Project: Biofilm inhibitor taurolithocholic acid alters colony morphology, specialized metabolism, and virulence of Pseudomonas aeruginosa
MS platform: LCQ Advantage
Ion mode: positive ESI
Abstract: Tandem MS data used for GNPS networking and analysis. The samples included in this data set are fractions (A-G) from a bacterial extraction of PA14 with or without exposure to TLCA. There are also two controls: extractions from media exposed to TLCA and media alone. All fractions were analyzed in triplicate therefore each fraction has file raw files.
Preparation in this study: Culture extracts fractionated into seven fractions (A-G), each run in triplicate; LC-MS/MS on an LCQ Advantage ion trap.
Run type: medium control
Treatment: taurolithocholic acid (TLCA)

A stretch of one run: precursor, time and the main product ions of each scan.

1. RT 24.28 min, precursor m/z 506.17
质荷比 相对强度
359.04 100
473.93 100
487.56 94
379.38 53
442.09 47
480.49 44
370.09 41
456.82 40
451.16 39
488.90 39
506.02 38
462.92 37
446.67 30
454.42 27
457.47 25
342.84 18
376.69 16

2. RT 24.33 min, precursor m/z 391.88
质荷比 相对强度
148.87 100
278.64 93
166.68 45
260.37 25
259.40 7
112.61 4

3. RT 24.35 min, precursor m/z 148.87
质荷比 相对强度
116.54 100
134.37 33
148.71 32
101.89 8
104.62 6
87.79 5

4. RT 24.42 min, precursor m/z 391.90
质荷比 相对强度
148.89 100
278.68 76
166.69 38
260.47 19
259.55 6
279.87 4

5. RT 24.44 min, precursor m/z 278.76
质荷比 相对强度
204.56 100
148.89 79
166.64 31
203.88 24
278.78 7
222.43 5
162.86 4
198.94 4

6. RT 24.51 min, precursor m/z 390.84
质荷比 相对强度
148.90 100
278.67 90
166.63 62
260.44 18

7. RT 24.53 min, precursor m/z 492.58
质荷比 相对强度
397.33 100
300.39 79
436.11 70
379.73 68
411.57 56
454.83 55
352.01 51
268.30 39
428.55 38
380.78 38
345.38 38
282.88 34
353.64 33
412.71 30
267.47 26
334.58 26
360.85 23
398.15 19
463.03 18
477.78 18
236.66 17
390.68 16
418.79 15
268.97 14
451.71 12
421.89 12
375.06 12
381.73 12

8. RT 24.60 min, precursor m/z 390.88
质荷比 相对强度
148.87 100
278.67 80
166.65 52
260.39 14

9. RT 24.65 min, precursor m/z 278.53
质荷比 相对强度
204.55 100
148.93 35
227.51 11
166.57 5
264.61 5
203.00 5

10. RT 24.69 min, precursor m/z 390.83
质荷比 相对强度
148.91 100
278.72 78
166.65 51
260.34 19
278.02 8
180.67 6
162.93 6

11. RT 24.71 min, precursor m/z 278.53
质荷比 相对强度
204.42 100
148.92 35
166.57 30
109.02 14
250.45 12
260.42 9
264.43 5

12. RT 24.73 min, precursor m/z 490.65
质荷比 相对强度
266.69 100
378.70 74
363.42 67
326.97 43
265.66 40
372.53 38
487.86 36
369.91 36
286.68 30
278.66 24
410.30 20
377.83 20
280.66 20
376.83 14
409.59 14
476.70 13
383.38 12
434.60 11
443.79 10
425.93 10
430.08 9
473.02 7
284.29 7
445.08 6
334.46 5

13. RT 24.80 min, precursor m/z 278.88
质荷比 相对强度
204.54 100
148.91 50
166.67 27
203.50 12
246.57 5
264.35 5
255.79 5

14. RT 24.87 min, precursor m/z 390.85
质荷比 相对强度
148.89 100
278.63 87
166.64 57
260.32 19
162.93 7
112.48 5

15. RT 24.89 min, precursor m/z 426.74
质荷比 相对强度
320.68 100
306.72 81
426.94 70
388.38 60
337.71 38
408.60 33
254.57 30
366.87 30
246.85 22
324.29 15
398.17 14
292.63 14
418.01 14
402.71 10
351.66 9
313.86 9
352.93 6
374.45 5

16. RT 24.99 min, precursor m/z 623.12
质荷比 相对强度
611.12 100
623.33 39
591.85 28
363.00 22
616.17 14
474.65 13
577.20 10
608.56 9
571.19 8
488.53 6

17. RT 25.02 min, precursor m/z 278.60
质荷比 相对强度
204.42 100
166.53 49
148.87 21
264.23 16
261.03 11
278.72 10
249.25 5
225.02 5
245.88 5
250.37 4

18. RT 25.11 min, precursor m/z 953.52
质荷比 相对强度
580.33 100
887.20 68
953.35 62
867.76 52
438.98 51
909.27 44
917.68 42
841.02 40
818.83 39
894.55 36
879.21 31
907.62 27
920.81 27
856.55 20
724.25 18
937.41 16
931.03 10

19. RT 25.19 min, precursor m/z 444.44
质荷比 相对强度
386.26 100
423.57 58
316.16 53
398.70 32
371.16 32
332.60 27
338.55 22
243.82 21
344.15 8
427.07 7
316.79 6
430.40 5
320.92 5
357.21 5

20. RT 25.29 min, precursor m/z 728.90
质荷比 相对强度
729.26 100
647.96 29
356.71 22
616.92 16
529.00 11
643.70 9
370.49 7
468.87 6
338.76 6
420.22 5
727.25 4
641.02 4
586.09 4
547.86 3
555.70 3
653.23 2
687.10 2
696.88 2
339.84 2
519.14 2

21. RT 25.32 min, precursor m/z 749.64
质荷比 相对强度
749.24 100
568.54 30
520.95 27
748.11 23
608.23 22
709.89 19
668.03 17
626.32 17
673.41 14
636.02 12
651.82 10
702.39 8
521.56 8
635.30 6
577.02 5
644.89 5
698.44 5
636.70 4
356.89 3
539.00 3
734.53 3

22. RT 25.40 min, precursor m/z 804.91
质荷比 相对强度
412.89 100
414.03 90
584.18 11
749.30 11
422.85 8
758.06 7
586.89 7
777.89 7
745.62 6
608.59 5
671.76 5
614.90 5

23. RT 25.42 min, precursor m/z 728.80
质荷比 相对强度
728.93 100
356.56 41
617.32 39
615.04 39
705.08 22
665.58 20
682.52 18
370.84 18
674.76 16
582.66 16
595.98 15
616.35 15
581.88 15
495.70 14
483.94 11
584.83 10
338.98 9
468.92 8
591.41 8
670.91 8
696.14 6
640.91 6
607.95 6

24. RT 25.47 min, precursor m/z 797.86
质荷比 相对强度
797.87 100
779.25 51
686.16 38
771.75 36
766.51 34
678.60 31
669.88 26
769.33 24
481.80 21
751.59 16
713.23 13
761.78 4

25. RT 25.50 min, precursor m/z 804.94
质荷比 相对强度
413.99 100
412.99 73
524.95 10

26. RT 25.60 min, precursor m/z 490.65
质荷比 相对强度
410.00 100
378.66 64
490.95 52
266.72 50
471.89 49
460.44 33
408.91 29
428.44 29
458.63 27
417.77 23
406.37 22
466.01 21
333.70 19
470.69 16
401.37 16
350.75 15
148.94 11
202.89 11
434.91 9
445.18 8
476.29 7
382.94 6
476.93 6
429.29 6
376.76 6
472.99 5
430.53 5
444.52 5

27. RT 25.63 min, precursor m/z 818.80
质荷比 相对强度
818.58 100
614.60 49
779.20 48
812.40 26
668.84 26
673.97 24
700.59 21
530.19 21
756.47 18
800.42 18
272.55 14
628.07 9
803.24 8
788.24 8
771.90 7
755.11 5
612.24 3

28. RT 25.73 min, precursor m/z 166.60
质荷比 相对强度
119.82 100
148.78 70
152.45 70
134.61 64
166.73 41
151.08 38
121.11 19
138.87 18
149.76 16
151.81 11
133.61 10
124.97 9
147.47 7
108.85 7
123.76 4

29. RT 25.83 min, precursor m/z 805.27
质荷比 相对强度
414.07 100
412.93 95
783.36 25
776.59 21
788.42 20
705.09 15
418.59 14
787.10 12
720.95 11
662.19 10
758.65 10
715.89 9
695.98 8
768.03 7
791.57 6
775.29 6
414.96 6
624.89 6
762.59 5
608.30 5
522.87 5

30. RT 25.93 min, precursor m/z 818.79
质荷比 相对强度
755.05 100
818.85 67
811.88 58
706.31 40
713.20 39
676.06 30
788.64 29
772.92 28
604.60 26
689.81 24
817.22 22
438.87 21
430.65 20
718.08 20
782.31 18
692.75 18
652.74 18
786.06 16
565.45 16
688.03 12
632.32 11
778.53 11
783.31 9
579.86 8
737.19 7
